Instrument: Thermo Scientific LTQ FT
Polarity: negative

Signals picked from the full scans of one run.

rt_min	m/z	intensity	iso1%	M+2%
58.56	727.385	9.3e3	-	-
58.61	1145.624	2.1e3	-	-
58.81	736.357	6.3e3	40	-
58.85	439.198	3.8e3	-	-
58.97	162.954	6.0e3	-	-
59.01	866.305	1.9e3	-	-
59.13	736.358	6.6e3	34	-
59.13	484.079	3.2e3	-	-
59.26	299.093	2.2e3	-	-
59.38	728.388	4.0e3	-	-
59.50	591.059	2.0e3	-	-
60.03	322.124	1.8e3	-	-
60.24	360.276	7.4e3	-	-
60.24	667.284	6.2e3	29	-
60.24	534.241	3.4e3	-	-
60.24	536.237	2.0e3	-	-
60.49	287.953	2.1e3	-	-
60.63	620.427	7.5e3	23	-
60.67	380.977	1.9e4	-	-
60.67	444.974	1.0e4	11	-
60.67	661.406	4.3e3	-	-
60.67	687.411	3.3e3	-	-
61.01	605.137	2.8e3	-	-
61.06	431.172	4.5e3	-	-
61.06	607.134	1.8e3	-	-
61.10	162.954	6.8e3	-	-
61.10	878.339	2.0e3	-	-
61.18	835.360	5.0e3	-	-
61.18	793.389	3.2e3	-	-
61.22	221.963	2.5e3	-	-
61.49	281.082	6.5e3	-	-
61.57	1213.682	5.5e3	-	-
61.57	681.298	3.1e3	38	-
61.57	769.426	2.7e3	39	-
61.57	789.355	2.7e3	-	-
61.57	895.332	2.1e3	-	-
61.61	721.367	1.9e4	34	-
61.61	207.060	6.6e3	-	-
61.61	675.362	2.2e3	-	-
61.65	751.415	1.1e4	-	-
61.74	293.178	1.0e4	20	-
61.74	1319.660	4.1e3	-	-
61.74	361.164	2.0e3	-	-
61.74	595.292	1.8e3	-	-
61.78	752.419	4.5e3	-	-
61.78	834.366	3.6e3	-	-
61.82	593.275	9.4e3	23	-
62.04	724.408	2.1e3	-	-
62.28	362.292	1.2e4	-	-
62.28	536.257	5.2e3	28	58
62.28	665.398	2.4e3	-	-
62.37	1145.623	1.9e3	-	-
62.54	721.369	3.6e3	36	-
62.54	1007.427	3.1e3	-	-
62.54	507.389	2.4e3	-	-
62.58	483.274	3.9e3	-	-
62.62	207.060	6.5e3	-	-
62.67	304.113	3.3e3	-	-
62.79	637.431	2.3e3	-	-
62.83	587.310	3.1e3	-	-
62.92	749.289	1.0e4	40	-
62.92	855.267	9.1e3	40	73
62.92	923.257	2.3e3	-	-
62.92	984.408	2.3e3	-	-
62.96	671.272	4.0e3	29	-
63.13	719.389	2.8e3	52	-
63.17	768.450	2.1e3	54	-
63.21	636.428	7.1e3	-	-
63.21	595.291	2.7e3	-	-
63.47	782.467	3.6e3	-	-
63.47	734.481	3.1e3	-	-
63.56	694.236	2.6e3	-	-
63.56	883.491	2.6e3	-	-
63.60	542.252	5.1e3	19	-
63.60	277.218	2.9e3	-	-
63.60	716.217	1.8e3	-	-
63.68	595.292	2.6e3	-	-
64.02	1321.660	4.1e3	-	-
64.07	821.547	5.5e3	-	-
64.07	817.511	3.4e3	-	-
64.11	549.106	2.6e3	-	-
64.19	431.185	2.4e3	-	-
64.35	723.384	6.6e3	42	-
64.40	601.326	5.6e3	32	-
64.40	528.903	2.5e3	-	-
64.40	823.562	2.3e3	-	-
64.40	577.272	2.2e3	-	-
64.40	520.218	2.1e3	-	-
64.40	593.132	2.0e3	-	-
64.40	1101.697	1.8e3	-	-
64.48	542.252	2.6e3	-	-
64.56	494.971	1.2e4	-	-
64.60	816.507	1.2e4	-	-
64.68	812.512	2.3e3	57	-
64.76	162.954	8.1e3	-	-
64.76	592.052	4.7e3	-	-
64.76	1065.557	2.8e3	-	-
64.76	701.379	2.1e3	-	-
64.81	1320.663	3.9e3	-	-
65.02	571.291	1.9e3	-	-
65.06	1196.575	3.1e3	47	-
65.23	656.396	3.8e3	-	-
65.27	663.280	2.5e3	-	-
65.31	459.204	7.9e3	35	-
65.31	789.504	5.0e3	54	-
65.31	633.170	3.5e3	45	54
65.44	293.176	1.9e3	-	-
65.67	652.423	4.6e3	37	-
65.89	879.494	3.0e3	-	-
66.05	551.257	1.3e4	-	-
66.17	520.270	1.0e4	21	-
66.21	162.954	8.2e3	-	-
66.21	680.454	3.0e3	38	-
66.21	836.363	2.6e3	-	-
66.21	840.545	2.2e3	-	-
66.25	1042.650	3.0e3	-	-
66.33	825.551	2.8e3	-	-
66.33	478.296	2.2e3	-	-
66.41	553.253	2.3e3	42	-
66.45	1099.689	5.7e3	67	-
66.45	824.546	5.0e3	-	-
66.45	1052.300	2.4e3	-	-
66.69	530.899	2.9e3	-	-
66.84	606.238	1.9e3	-	-
66.88	279.233	1.6e4	18	-
66.88	718.232	9.4e3	47	63
66.88	696.251	9.3e3	36	53
66.88	612.255	5.5e3	-	-
66.88	806.577	4.5e3	45	-
66.88	953.568	4.3e3	-	-
66.88	673.423	3.8e3	50	-
66.88	825.391	3.4e3	-	-
66.88	534.237	2.1e3	-	-
66.91	584.208	3.4e3	-	-
66.91	1011.307	2.2e3	-	-
66.91	1053.289	1.9e3	-	-
66.95	780.468	2.6e3	-	-
66.98	571.291	2.0e3	-	-
67.01	162.954	7.2e3	-	-
67.05	207.060	7.1e3	-	-
67.05	819.532	3.1e3	-	-
67.24	559.315	1.8e4	28	-
67.24	733.281	3.3e3	-	-
67.24	627.303	1.8e3	-	-
67.28	550.263	5.2e3	-	-
67.40	549.260	1.9e4	-	-
67.44	823.539	4.8e3	-	-
67.48	710.427	1.8e3	-	-
67.52	678.401	1.3e4	-	-
67.52	699.383	3.2e3	-	-
67.52	738.482	1.9e3	-	-
67.63	987.633	9.2e3	-	-
67.63	555.131	6.1e3	34	-
67.63	552.260	4.1e3	-	-
67.63	688.423	3.1e3	-	-
67.63	571.291	1.9e3	-	-
67.63	1145.623	1.8e3	-	-
67.79	297.154	4.8e3	-	-
67.83	544.968	1.5e4	10	-
67.83	376.298	5.5e3	-	-
67.83	630.305	4.0e3	33	-
67.83	736.283	3.5e3	44	75
67.83	989.639	2.1e3	-	-
67.83	502.296	2.0e3	-	-
67.86	828.571	8.8e3	-	-
67.89	579.286	3.6e3	-	-
67.93	544.267	9.4e3	25	-
67.93	279.233	4.5e3	-	-
67.93	718.233	4.1e3	30	67
67.93	806.578	3.0e3	37	-
67.93	612.256	2.3e3	-	-
67.96	696.250	4.0e3	36	58
67.96	607.364	3.7e3	-	-
68.00	559.314	2.2e3	-	-
68.07	934.486	2.2e3	-	-
68.18	895.556	4.1e3	-	-
68.18	784.481	2.2e3	-	-
68.30	566.348	5.4e3	31	-
68.33	650.407	1.2e4	35	-
68.33	801.553	4.7e3	-	-
68.37	443.282	1.9e3	-	-
68.48	988.637	5.1e3	-	-
68.52	1001.537	3.5e3	-	-
68.56	507.101	2.0e3	-	-
68.56	333.136	2.0e3	-	-
68.63	1041.647	4.4e3	-	-
68.63	660.427	3.2e3	-	-
68.63	291.197	2.0e3	-	-
68.67	806.500	9.5e3	-	-
68.67	679.404	5.5e3	-	-
68.67	960.482	3.5e3	-	-
68.67	742.543	2.3e3	-	-
68.70	700.496	4.0e3	-	-
68.70	1156.865	3.5e3	76	-
68.70	936.485	2.0e3	62	-
68.70	758.466	1.9e3	-	-
68.70	705.592	1.9e3	-	-
68.78	958.485	4.5e3	-	-
68.78	766.543	3.0e3	-	-
68.81	1049.298	6.4e3	-	-
68.85	1002.531	4.1e3	-	-
68.85	747.469	3.1e3	-	-
68.85	716.294	2.9e3	42	-
68.88	1322.659	2.8e3	-	-
68.88	804.510	2.7e3	-	-
68.91	355.323	3.1e3	-	-
68.91	959.489	2.4e3	-	-
68.95	449.314	5.5e3	-	-
68.99	431.245	5.8e3	23	-
69.06	894.553	7.8e3	-	-
69.06	714.298	5.0e3	38	-
69.06	608.320	4.5e3	-	-
69.06	453.272	2.7e3	-	-
69.06	1178.440	1.9e3	-	-
69.10	876.566	1.5e4	52	-
69.10	716.518	4.3e3	-	-
69.14	160.957	1.3e4	-	-
69.17	746.466	7.4e3	-	-
69.17	297.154	2.5e3	-	-
69.21	480.311	4.8e3	-	-
69.21	829.574	2.1e3	-	-
69.25	162.954	8.6e3	-	-
69.28	1000.534	5.9e3	-	-
69.39	275.169	5.4e3	-	-
69.39	816.538	2.4e3	-	-
69.39	1003.532	2.4e3	-	-
69.39	738.481	2.2e3	-	-
69.43	571.291	2.0e3	-	-
69.46	562.317	8.5e3	34	-
69.46	992.779	3.3e3	-	-
69.46	523.333	2.1e3	-	-
69.46	982.463	1.9e3	-	-
69.61	728.415	4.7e3	34	-
69.61	684.414	2.1e3	-	-
69.81	715.515	1.6e4	-	-
69.81	1068.812	5.4e3	-	-
69.81	762.461	3.2e3	47	-
69.81	686.481	1.9e3	-	-
69.84	549.322	2.2e3	-	-
69.88	277.145	7.4e3	-	-
69.92	607.443	2.5e3	-	-
69.96	816.538	2.2e3	60	-
70.07	571.292	8.0e3	24	-
70.11	275.169	7.8e3	23	-
70.18	728.389	2.2e3	-	-
70.18	738.482	2.1e3	-	-
70.22	800.549	1.2e4	-	-
70.22	807.504	5.9e3	-	-
70.22	782.500	5.1e3	-	-
70.22	730.468	4.1e3	-	-
70.22	874.488	2.5e3	-	-
70.22	846.441	2.5e3	67	39
70.22	774.534	2.2e3	-	-
70.32	321.211	5.2e3	-	-
70.43	561.331	5.5e3	29	-
70.75	594.966	1.2e4	10	-
70.75	275.169	3.3e3	-	-
70.78	695.354	5.6e3	28	-
70.82	822.533	1.2e4	-	-
70.82	824.572	5.7e3	-	-
70.82	605.408	2.4e3	-	-
70.82	741.520	2.1e3	-	-
70.82	752.441	2.0e3	-	-
70.89	993.781	2.2e3	-	-
70.92	774.463	2.4e3	-	-
70.99	761.555	4.4e3	-	-
70.99	1002.493	3.1e3	-	-
70.99	962.541	2.6e3	-	-
70.99	980.465	2.4e3	-	-
71.06	816.510	2.4e3	-	-
71.09	748.517	9.9e3	49	-
71.09	1069.815	4.2e3	45	-
71.12	963.624	9.0e3	-	-
71.12	936.514	3.7e3	-	-
71.15	820.468	4.7e3	-	-
71.15	822.466	2.2e3	-	-
71.15	840.544	1.9e3	-	-
71.19	823.562	1.4e4	-	-
71.19	676.422	6.9e3	37	-
71.19	847.505	5.7e3	56	-
71.19	1000.495	4.5e3	54	-
71.19	750.514	3.3e3	-	-
71.19	1044.811	3.3e3	60	-
71.19	741.438	2.9e3	-	-
71.19	1117.286	2.0e3	-	-
71.22	1137.583	4.5e3	-	-
71.22	758.512	4.0e3	-	-
71.22	1061.654	3.4e3	70	-
71.22	775.537	2.8e3	-	-
71.22	634.383	1.8e3	-	-
71.25	1136.588	3.1e3	-	-
71.28	275.169	9.8e3	-	-
71.28	1030.610	3.6e3	-	-
71.28	588.378	3.0e3	41	-
71.31	915.611	5.0e3	-	-
71.31	964.627	2.7e3	-	-
71.35	746.465	1.8e4	39	12
71.42	311.169	5.9e3	-	-
71.42	768.448	2.0e3	-	-
71.56	255.233	2.8e3	-	-
71.56	694.233	2.5e3	-	-
71.56	672.251	2.1e3	-	-
71.56	1165.830	1.9e3	-	-
71.60	520.268	5.8e3	-	-
71.60	878.572	2.5e3	-	-
71.60	782.579	2.3e3	46	-
71.63	962.510	1.9e3	-	-
71.66	328.888	2.1e3	-	-
71.73	882.452	2.0e3	-	-
71.77	478.296	7.9e3	21	-
71.80	916.614	2.9e3	-	-
71.80	573.132	2.5e3	-	-
71.80	584.358	1.9e3	-	-
71.85	311.169	4.4e3	-	-
71.85	1138.585	2.5e3	-	-
71.85	792.469	2.3e3	-	-
71.88	725.392	3.0e3	-	-
71.95	692.417	7.7e3	39	-
72.03	1135.584	5.4e3	-	-
72.03	532.897	2.0e3	-	-
72.06	403.308	2.9e3	-	-
72.14	583.355	3.8e3	-	-
72.14	951.588	2.1e3	-	-
72.14	783.504	2.1e3	-	-
72.17	1029.606	6.9e3	-	-
72.17	461.918	1.8e3	-	-
72.21	664.386	2.9e3	39	-
72.25	668.255	4.6e3	-	-
72.29	162.954	8.9e3	-	-
72.36	309.175	1.0e4	-	-
72.36	637.145	2.7e3	-	-
72.52	738.482	2.2e3	-	-
72.59	883.336	1.2e4	43	62
72.59	663.364	8.1e3	-	-
72.59	777.357	7.1e3	33	-
72.59	579.305	5.1e3	26	-
72.59	699.340	3.6e3	-	-
72.63	507.275	2.6e3	-	-
72.67	670.412	3.1e3	-	-
72.78	847.506	6.7e3	59	16
72.78	1045.815	1.9e3	-	-
72.82	701.157	3.2e3	-	-
72.82	311.169	2.7e3	-	-
72.85	674.408	3.4e3	-	-
72.93	714.556	3.1e3	-	-
73.01	505.377	4.9e3	-	-
73.01	453.272	2.5e3	-	-
73.08	823.474	2.7e3	52	-
73.08	738.481	1.8e3	-	-
73.12	761.566	2.9e3	33	-
73.20	690.503	3.2e3	-	-
73.20	765.520	2.7e3	-	-
73.20	1018.797	2.4e3	-	-
73.20	771.469	2.1e3	-	-
73.20	869.496	1.9e3	-	-
73.23	877.486	2.3e3	46	-
73.27	947.528	1.2e4	50	16
73.27	713.500	7.5e3	-	-
73.27	765.171	1.9e3	-	-
73.31	407.266	2.7e3	-	-
73.31	872.534	2.1e3	-	-
73.43	915.611	1.8e3	-	-
73.47	580.967	1.9e4	13	-
73.47	644.964	8.4e3	-	-
73.47	478.296	4.1e3	26	-
73.51	579.396	2.5e3	-	-
73.55	829.326	4.6e3	-	-
73.55	565.345	4.1e3	-	-
73.63	712.496	1.7e4	-	-
73.63	704.864	2.6e3	-	-
73.66	823.539	4.0e3	-	-
73.66	637.144	2.6e3	-	-
73.74	853.493	1.9e3	86	-
73.74	1042.652	1.9e3	-	-
73.74	1019.797	1.9e3	-	-
73.74	934.491	1.8e3	-	-
73.78	635.415	4.2e3	-	-
73.82	792.448	4.2e3	40	-
73.82	832.389	2.0e3	-	-
73.89	353.201	7.6e3	19	-
73.93	634.412	1.1e4	-	-
73.93	598.888	1.9e3	-	-
73.97	737.364	9.8e3	39	8
73.97	701.157	4.5e3	-	-
74.13	761.485	1.9e4	-	-
74.13	738.444	3.8e3	34	-
74.13	915.503	2.0e3	46	-
74.21	421.228	2.4e3	-	-
74.29	765.172	3.9e3	-	-
74.33	762.488	4.3e3	-	-
74.33	828.470	3.8e3	49	-
74.49	463.915	2.3e3	-	-
74.53	829.185	3.7e3	30	-
74.69	325.185	3.8e3	21	-
74.69	893.197	3.4e3	41	-
74.69	606.380	3.0e3	34	-
74.73	397.228	5.8e3	16	-
74.73	520.341	3.7e3	-	-
74.73	767.536	1.8e3	-	-
74.81	780.484	1.9e3	-	-
